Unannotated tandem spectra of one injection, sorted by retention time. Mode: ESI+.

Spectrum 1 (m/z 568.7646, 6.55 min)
186.122 100
284.123 64
201.122 46
397.207 35
312.157 26
214.118 22
155.080 18
369.210 17
169.095 15
285.126 14
141.102 12
398.207 11
496.275 11
266.147 11

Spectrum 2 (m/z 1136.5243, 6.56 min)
923.412 100
1136.524 86
924.415 42
825.435 40
709.384 37
496.277 37
397.206 32
284.118 29
1038.547 27
826.442 22
610.318 14
925.415 14
527.199 13
625.304 13

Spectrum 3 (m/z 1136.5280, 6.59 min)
1136.525 100
923.413 73
825.432 45
924.418 45
397.207 37
496.279 35
610.314 28
826.439 21
284.124 20
1038.551 19
709.385 15
625.320 15
925.412 13
369.209 10

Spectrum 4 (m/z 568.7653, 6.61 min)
186.122 100
284.123 56
397.207 36
201.121 36
312.154 29
369.212 22
214.119 22
496.273 14
169.096 14
330.164 11
141.102 10
398.211 10
155.081 9
266.147 8

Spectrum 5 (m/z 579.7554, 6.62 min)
186.123 100
284.123 24
214.116 18
187.123 17
201.120 17
312.152 12
141.102 12
169.098 12
397.203 12
229.154 9
155.080 9
369.210 9
496.277 8
239.138 7

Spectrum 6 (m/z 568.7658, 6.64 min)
186.122 100
284.123 64
397.206 40
201.122 35
312.153 32
214.118 26
369.212 17
169.096 14
496.275 14
141.101 12
266.146 12
155.081 11
330.164 10
285.125 10

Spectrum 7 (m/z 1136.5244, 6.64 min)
923.411 100
1136.525 91
825.438 55
397.208 44
924.416 43
610.319 31
496.274 29
826.437 27
1038.550 24
709.394 20
284.123 17
710.394 15
625.316 14
1039.556 13

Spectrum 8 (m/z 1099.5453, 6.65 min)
594.324 100
365.217 92
337.224 44
595.325 34
230.113 26
366.217 20
359.158 10
577.306 8
229.156 7
596.330 6
231.116 6
338.222 6
440.242 6
344.184 6

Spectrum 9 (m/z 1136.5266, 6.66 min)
923.412 100
1136.525 92
825.434 70
924.417 59
397.208 42
496.277 34
284.124 30
610.319 29
826.437 28
1038.545 25
709.390 23
625.319 18
925.424 16
1039.556 14

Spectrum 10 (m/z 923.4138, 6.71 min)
350.169 100
411.188 35
274.091 24
185.091 23
229.152 22
340.150 20
383.200 17
351.173 16
253.117 14
412.198 12
245.113 12
215.143 12
574.248 11
230.113 11

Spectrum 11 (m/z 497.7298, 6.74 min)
116.071 100
136.074 57
233.128 50
244.092 43
359.118 38
261.123 30
198.085 24
215.137 19
185.054 16
248.092 15
253.226 14
331.127 14
231.059 13
229.094 13

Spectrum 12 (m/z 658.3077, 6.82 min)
245.112 100
267.134 34
246.115 12
244.132 6
230.114 6
217.133 5
268.136 5
229.150 5
284.125 4
169.133 4
187.105 4
281.099 3
120.083 3
227.102 3

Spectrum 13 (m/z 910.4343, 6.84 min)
910.432 100
229.153 18
383.231 18
797.351 11
384.233 9
215.137 7
230.113 6
428.205 4
649.326 4
244.127 4
245.114 3
799.357 3
798.346 3
331.158 3

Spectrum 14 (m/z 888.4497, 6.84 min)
383.227 100
229.155 66
359.160 28
384.232 20
286.175 18
506.226 9
230.160 9
344.176 9
230.110 8
252.137 7
245.122 6
155.081 6
337.225 6
274.091 4

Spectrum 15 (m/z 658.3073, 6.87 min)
245.112 100
267.132 29
246.113 11
303.181 7
227.100 6
244.131 5
133.088 5
183.147 5
268.138 4
211.144 4
189.085 4
230.113 3

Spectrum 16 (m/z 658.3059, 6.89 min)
245.111 100
267.135 34
244.128 12
303.176 12
229.152 11
183.149 11
246.116 9
304.183 8
211.146 8
263.136 8
331.167 8
301.123 6
116.070 6
658.312 6

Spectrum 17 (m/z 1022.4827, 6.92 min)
1022.478 100
924.506 42
496.272 37
383.195 28
397.208 25
229.150 23
595.337 21
468.283 21
245.120 20
925.499 19
724.394 18
583.324 16
440.243 13
673.310 12

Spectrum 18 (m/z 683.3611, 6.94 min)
230.113 100
213.087 10
355.184 10
231.116 10
327.193 4
133.059 3

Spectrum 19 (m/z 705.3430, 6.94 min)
705.341 100
688.318 30
464.243 23
616.330 22
689.319 13
351.161 13
230.114 13
591.303 12
447.222 11
617.332 11
229.153 9
244.129 8
211.143 8
245.114 8

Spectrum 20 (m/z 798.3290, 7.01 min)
798.333 100
459.183 63
574.214 20
460.186 13
372.153 8
780.313 6
528.207 6
441.171 5
244.129 5
229.154 5
556.198 5
290.147 4
203.102 4
245.116 4

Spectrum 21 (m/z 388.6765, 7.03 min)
203.102 100
197.127 64
136.074 38
225.125 14
159.074 12
340.144 8
383.186 7
137.080 7
204.105 6
294.142 6
348.155 5
276.131 5
223.145 4
160.077 4

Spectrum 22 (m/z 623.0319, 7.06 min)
623.033 100
540.004 91
477.990 33
558.014 28
455.989 23
393.969 20
415.973 15
413.975 14
541.004 11
475.995 11
331.948 10
351.954 8
289.943 8
229.156 7

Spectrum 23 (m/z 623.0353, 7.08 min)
540.005 100
623.032 89
477.987 38
558.017 24
455.985 22
475.992 18
393.966 17
415.970 16
413.976 15
331.955 14
541.010 13
289.945 12
351.958 12
229.157 11

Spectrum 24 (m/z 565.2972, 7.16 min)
230.111 100
193.095 65
226.118 37
468.244 28
221.092 27
339.200 16
229.153 10
213.087 10
231.119 10
447.201 9
553.336 9
133.062 8
446.196 8
559.289 6

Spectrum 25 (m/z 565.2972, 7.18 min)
193.097 100
230.113 97
221.092 46
226.120 36
468.250 20
339.202 19
231.116 15
446.206 13
559.289 13
133.059 10
213.082 10
469.246 9
198.118 9
243.131 9

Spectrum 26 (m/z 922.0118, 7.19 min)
922.020 100
274.091 12
244.131 10
245.115 10
231.119 9
211.142 7
229.154 7
472.174 6
189.087 6
919.298 6
197.048 5
625.326 5
440.211 5
217.116 5

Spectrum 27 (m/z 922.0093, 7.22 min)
922.011 100
229.159 10
274.091 10
244.129 10
230.113 9
245.110 7
326.203 7
789.988 7
152.055 7
314.140 7
183.152 6
396.190 6
919.282 5
147.077 5

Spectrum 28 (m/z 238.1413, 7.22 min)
178.123 100
136.108 22
238.145 11
109.063 7
137.100 6
190.962 5
97.026 5
130.040 5
120.083 5
125.065 5
150.131 5
180.125 5
149.084 4
110.936 4

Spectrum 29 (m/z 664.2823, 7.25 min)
203.102 100
136.075 65
622.029 41
120.077 12
110.073 11
229.153 11
244.129 10
173.089 10
137.079 10
177.110 9
195.109 8
204.098 8
366.209 7
226.120 6

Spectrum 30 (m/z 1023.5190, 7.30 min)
1023.517 100
383.226 34
384.231 28
215.141 12
910.422 11
628.350 11
245.125 11
360.185 11
376.187 10
204.088 10
230.114 10
473.273 9
1020.418 9
229.152 8

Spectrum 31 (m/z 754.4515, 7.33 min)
244.128 100
315.206 86
287.213 36
174.129 24
440.251 23
511.326 19
412.258 13
316.202 12
147.075 10
188.144 10
169.133 10
245.128 10
197.127 9
227.102 9

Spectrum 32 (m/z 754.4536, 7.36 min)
244.129 100
315.206 49
473.275 20
412.256 20
245.131 17
229.153 17
287.211 17
147.076 17
511.326 12
188.145 12
174.129 11
201.123 10
344.178 10
215.134 9

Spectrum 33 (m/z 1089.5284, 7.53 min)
376.187 100
261.119 73
454.195 55
714.340 47
601.258 38
233.132 32
377.186 24
602.256 20
279.132 19
603.257 18
715.358 18
489.270 16
455.204 16
573.263 15

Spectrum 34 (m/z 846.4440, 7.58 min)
119.085 100
415.211 71
437.192 69
135.080 57
281.137 31
416.211 18
120.089 15
129.053 7
147.066 7
133.063 6
282.143 5
136.083 4
295.119 4
438.194 4

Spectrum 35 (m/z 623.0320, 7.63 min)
540.005 100
623.032 97
558.017 38
477.987 28
455.986 23
475.988 16
331.950 16
393.971 14
415.973 14
351.963 11
541.007 8
349.968 8
413.972 8
289.938 7

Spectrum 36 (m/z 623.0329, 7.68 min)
623.037 100
540.006 99
477.992 44
558.017 36
455.989 22
393.971 20
475.991 17
415.965 17
413.974 13
541.010 11
351.959 10
289.945 10
457.978 9
287.944 9

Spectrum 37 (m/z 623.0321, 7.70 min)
540.004 100
623.032 78
558.015 29
477.986 29
393.970 24
455.988 22
475.996 22
413.977 14
415.966 11
351.956 9
331.954 9
311.948 7
541.006 7
559.020 7

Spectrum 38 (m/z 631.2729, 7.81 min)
229.097 100
230.103 23
184.075 20
258.105 12
276.118 10
183.091 10
188.061 7
211.144 7
241.078 7
231.098 7
283.142 6
259.104 6
328.160 5
282.146 5

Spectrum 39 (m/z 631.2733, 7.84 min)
229.098 100
184.076 38
258.112 20
241.079 15
183.092 14
255.149 11
328.157 11
276.116 10
230.096 8
185.080 8
159.089 8
231.105 7
357.171 7
183.145 6

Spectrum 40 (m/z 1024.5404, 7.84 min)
539.286 100
295.166 78
392.218 76
652.375 70
245.112 59
583.323 42
511.292 39
373.169 39
355.162 29
653.377 25
314.189 25
540.293 25
356.157 19
455.265 19

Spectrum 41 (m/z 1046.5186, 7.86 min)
1046.521 100
295.163 26
539.287 21
652.373 15
540.302 14
653.364 13
245.108 12
393.209 10
541.282 9
244.127 8
229.155 8
654.382 8
297.174 7
781.352 7

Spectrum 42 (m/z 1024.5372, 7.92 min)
539.283 100
392.215 84
295.166 77
583.321 61
652.371 56
511.293 47
245.112 36
540.291 30
653.373 23
314.185 22
584.323 21
393.217 20
355.160 18
455.261 17

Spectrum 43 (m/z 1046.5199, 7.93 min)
1046.517 100
540.285 19
245.112 13
229.152 13
392.217 11
653.365 10
781.431 10
652.371 10
274.097 10
654.378 9
295.164 9
487.270 7
356.150 7
539.295 7

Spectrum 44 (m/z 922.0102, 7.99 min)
922.014 100
229.149 16
227.103 9
245.121 8
556.129 8
804.355 7
521.204 7
304.828 6
415.192 6
419.196 6
849.314 6
211.147 6
619.257 5
388.163 5

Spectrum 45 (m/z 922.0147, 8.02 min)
922.012 100
326.203 14
263.136 8
313.188 6
895.370 6
382.987 6
344.187 6
854.401 6
161.017 5
227.111 5
292.096 5
413.238 5
169.130 5
288.108 5

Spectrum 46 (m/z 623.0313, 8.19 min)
540.007 100
623.034 71
477.988 38
558.015 37
393.972 30
475.993 19
455.988 16
413.974 16
331.953 12
415.969 12
351.959 11
541.008 9
289.940 8
478.985 8

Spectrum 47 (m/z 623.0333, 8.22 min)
540.008 100
623.029 91
558.018 50
477.986 49
393.973 36
455.987 27
541.007 23
415.970 23
475.991 21
351.958 15
413.976 11
289.941 11
331.951 9
394.976 9

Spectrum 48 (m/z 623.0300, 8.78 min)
623.033 100
540.004 76
558.012 47
476.000 17
477.997 17
393.976 14
413.971 14
351.962 12
186.965 11
331.951 10
455.982 9
274.933 8
395.971 8
289.944 7

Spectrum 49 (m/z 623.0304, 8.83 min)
540.006 100
623.031 98
558.016 40
477.987 35
393.973 34
415.974 26
455.984 24
331.949 21
475.990 19
413.970 18
457.993 13
351.958 13
540.993 10
353.956 10

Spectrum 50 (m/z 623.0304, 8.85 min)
540.005 100
623.034 74
477.988 45
558.017 32
393.975 30
413.977 22
455.987 18
475.992 16
415.967 15
351.965 12
559.013 10
457.970 10
99.993 10
478.976 9

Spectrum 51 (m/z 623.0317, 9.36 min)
540.004 100
623.033 86
455.987 25
475.991 24
558.016 22
393.972 18
415.974 15
477.984 15
331.948 14
479.000 14
457.989 12
394.980 12
229.158 10
158.963 10

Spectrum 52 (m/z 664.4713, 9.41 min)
664.465 100
622.024 37
133.082 7
337.155 6
175.036 6
416.940 5
662.197 5
261.995 5
238.105 5
363.172 5
461.259 5
277.123 4
364.178 4
177.115 4

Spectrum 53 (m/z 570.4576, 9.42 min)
133.085 100
177.113 62
371.225 47
239.146 11
372.233 9
327.202 9
221.137 8
283.180 8
178.110 7
134.088 7
195.122 5
284.175 5
570.451 4
207.996 3

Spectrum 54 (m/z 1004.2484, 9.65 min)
355.068 100
357.066 85
1004.245 72
356.070 71
299.060 63
359.027 61
371.101 60
373.097 47
360.029 40
361.024 36
301.059 36
372.099 32
300.062 31
431.087 30

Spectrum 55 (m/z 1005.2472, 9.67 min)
1005.245 100
1003.244 85
357.068 56
355.069 55
373.100 50
356.069 45
299.062 42
372.102 29
358.070 29
361.027 27
300.061 26
359.027 25
371.101 25
360.028 20

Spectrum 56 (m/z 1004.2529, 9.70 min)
355.069 100
357.066 78
1004.251 74
299.061 62
356.068 54
371.101 45
359.026 44
372.102 44
373.095 40
360.030 38
431.086 36
358.068 34
429.090 31
301.060 31

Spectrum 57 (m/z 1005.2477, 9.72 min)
1003.246 100
1005.241 79
355.069 68
357.069 68
356.069 52
359.029 45
299.059 42
371.100 36
373.096 36
223.063 26
361.027 25
372.104 25
358.064 25
301.061 24

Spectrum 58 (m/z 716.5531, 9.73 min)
133.085 100
177.111 48
503.307 23
178.112 15
239.152 11
415.255 10
221.141 9
437.188 9
504.331 8
266.166 8
265.159 8
716.556 8
699.539 7
353.221 6

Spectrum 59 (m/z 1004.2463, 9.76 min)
355.070 100
357.067 70
356.071 67
1004.243 62
373.097 62
359.028 52
299.061 47
371.100 44
361.024 39
358.067 38
429.085 37
372.104 36
430.093 35
431.087 31

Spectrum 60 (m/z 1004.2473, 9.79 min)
355.069 100
357.067 65
356.070 63
1004.251 59
299.059 55
371.100 51
359.027 50
373.093 47
431.087 43
361.028 35
372.097 35
430.090 30
301.062 30
360.028 29

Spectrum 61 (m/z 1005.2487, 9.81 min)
1003.244 100
1005.246 94
357.067 93
355.067 92
299.062 48
371.102 41
361.024 39
373.095 38
431.089 36
359.027 36
356.070 36
358.065 29
372.104 26
301.057 26

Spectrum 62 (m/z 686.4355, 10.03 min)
686.435 100
359.030 18
239.097 13
225.041 10
355.069 9
429.077 9
286.011 8
353.265 7
360.009 7
245.110 6
147.081 6
162.049 5
361.022 5
241.198 5

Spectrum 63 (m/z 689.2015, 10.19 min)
361.025 100
359.028 98
360.028 67
239.094 60
225.043 58
167.055 47
431.086 45
357.067 42
241.093 37
362.025 35
356.070 34
355.068 32
240.095 31
299.061 28

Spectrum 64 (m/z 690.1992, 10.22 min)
361.025 100
362.025 80
360.028 66
225.042 58
357.068 54
167.054 54
239.094 54
359.026 53
432.084 52
241.092 49
431.086 44
301.061 42
226.042 38
227.040 38

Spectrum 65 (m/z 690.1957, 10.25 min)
361.026 100
239.094 57
360.027 53
362.025 50
359.026 49
241.092 45
357.064 42
167.054 36
225.043 31
431.086 28
240.095 27
358.066 26
356.071 26
301.058 26

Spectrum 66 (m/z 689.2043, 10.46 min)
361.025 100
359.025 81
239.092 68
360.028 62
225.042 60
431.088 54
362.023 51
240.095 47
167.054 44
357.067 42
241.090 39
356.070 33
301.059 32
430.085 31

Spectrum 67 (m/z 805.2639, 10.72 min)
237.079 100
238.078 21
239.074 18
181.070 5
312.097 4
803.428 4
311.096 4
384.967 4
158.961 4
356.059 4
409.141 4
669.525 4
198.856 4
278.150 3

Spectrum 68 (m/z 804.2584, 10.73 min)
237.079 100
238.079 21
239.078 11
311.094 10
312.093 6
211.144 5
606.741 5
431.087 4
315.152 3
226.057 3

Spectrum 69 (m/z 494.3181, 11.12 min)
253.042 100
309.105 94
365.167 84
310.108 20
366.171 18
271.052 14
327.115 10
421.235 10
383.179 9
254.042 8
147.119 6
272.051 4
367.180 4
350.130 3

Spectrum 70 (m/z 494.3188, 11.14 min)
253.043 100
365.165 89
309.105 89
366.171 25
271.057 21
310.111 19
254.046 16
421.229 14
147.117 11
327.113 10
383.184 6
148.124 4
477.299 4
328.123 4

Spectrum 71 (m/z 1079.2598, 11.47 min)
355.068 100
356.071 58
357.066 53
359.027 45
371.097 43
1079.271 42
431.082 38
373.093 36
372.096 36
1077.270 34
299.063 31
223.061 28
361.028 27
300.061 27

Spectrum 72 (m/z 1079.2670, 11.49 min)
355.069 100
1079.264 82
1077.270 80
356.071 80
357.067 78
299.060 69
373.097 69
359.026 68
371.100 55
431.087 51
361.027 50
360.029 45
358.067 44
429.086 41

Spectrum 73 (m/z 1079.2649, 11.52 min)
355.069 100
356.068 83
357.068 76
1079.262 75
299.061 72
371.101 61
1077.261 56
359.027 52
372.100 47
358.067 45
373.098 44
429.089 42
430.089 40
431.090 35

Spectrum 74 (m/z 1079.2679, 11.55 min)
355.070 100
357.068 92
356.070 83
1079.271 71
1077.271 68
299.061 52
372.103 44
371.101 44
373.095 43
431.087 40
358.067 38
359.029 36
430.088 34
361.029 33

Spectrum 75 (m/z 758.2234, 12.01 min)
299.061 100
359.028 65
239.094 52
167.054 50
225.042 33
300.061 31
355.070 30
415.035 19
429.092 16
301.059 15
360.031 15
341.019 12
361.025 12
431.086 12

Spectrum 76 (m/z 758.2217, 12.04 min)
299.060 100
359.027 56
167.055 49
239.093 48
300.061 32
415.035 27
225.042 26
355.068 21
429.088 17
360.029 16
301.057 15
281.051 13
344.978 12
503.107 12

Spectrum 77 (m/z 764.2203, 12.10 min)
299.061 100
301.058 70
300.062 45
239.094 44
361.022 39
167.055 36
359.027 34
417.033 30
240.096 30
225.043 26
241.091 24
360.028 24
302.061 20
362.024 20

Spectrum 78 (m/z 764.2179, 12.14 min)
299.061 100
301.060 77
300.062 60
239.095 45
360.028 44
167.053 44
431.085 37
359.029 33
241.093 32
361.023 32
302.057 30
417.035 28
225.042 27
357.065 26

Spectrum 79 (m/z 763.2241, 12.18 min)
299.061 100
167.055 62
301.059 59
300.061 52
239.095 51
359.030 46
225.044 37
361.026 35
360.028 32
417.036 21
240.096 19
357.069 19
302.062 18
431.087 18

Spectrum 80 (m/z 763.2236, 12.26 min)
299.061 100
167.056 79
239.093 74
301.058 67
361.026 63
359.028 60
300.060 57
225.042 45
360.024 39
240.094 26
355.071 22
357.069 21
227.035 20
241.097 19

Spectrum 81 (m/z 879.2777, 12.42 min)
237.078 100
238.082 18
239.077 12
181.069 7
311.095 6

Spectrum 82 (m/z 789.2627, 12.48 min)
237.080 100
238.081 16
239.073 12
311.101 11
671.539 9
181.067 7
602.599 7
514.997 5
767.098 5
151.045 5
191.105 5
314.092 5
615.579 5

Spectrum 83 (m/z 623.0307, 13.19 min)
540.005 100
623.028 77
393.970 34
558.015 32
477.989 29
475.991 23
455.986 17
541.012 12
415.973 10
351.964 10
413.978 9
457.986 8
269.934 7
291.937 7

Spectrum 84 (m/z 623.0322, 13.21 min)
540.006 100
623.030 78
477.990 39
558.017 36
393.970 28
475.994 19
541.005 18
455.982 18
331.956 18
413.981 16
457.982 10
290.923 9
353.949 9
415.971 9

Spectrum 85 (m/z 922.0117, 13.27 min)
922.008 100
229.150 12
183.145 9
274.097 7
261.123 7
688.112 5
138.057 5
132.085 5
209.072 5
306.145 5
685.708 5
136.075 5
144.984 5
569.692 5

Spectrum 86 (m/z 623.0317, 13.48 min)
540.006 100
623.035 89
477.990 39
558.016 38
475.994 25
393.971 21
455.990 19
541.008 14
413.972 12
415.974 12
331.952 11
457.983 9
351.958 8
287.946 7

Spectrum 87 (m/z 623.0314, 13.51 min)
540.007 100
623.030 98
477.988 41
558.015 35
393.970 26
475.994 25
455.989 21
415.972 19
413.976 16
331.954 15
541.005 11
351.961 9
289.948 8
287.948 6

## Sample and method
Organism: Cutibacterium acnes
Mass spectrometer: maXis
Medium: BHI liquid medium
Material: culture supernatant XAD16 extract
Treatment: monoculture
Method: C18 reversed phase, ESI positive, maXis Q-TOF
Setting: anaerobic culture
Strain: KPA171202
Data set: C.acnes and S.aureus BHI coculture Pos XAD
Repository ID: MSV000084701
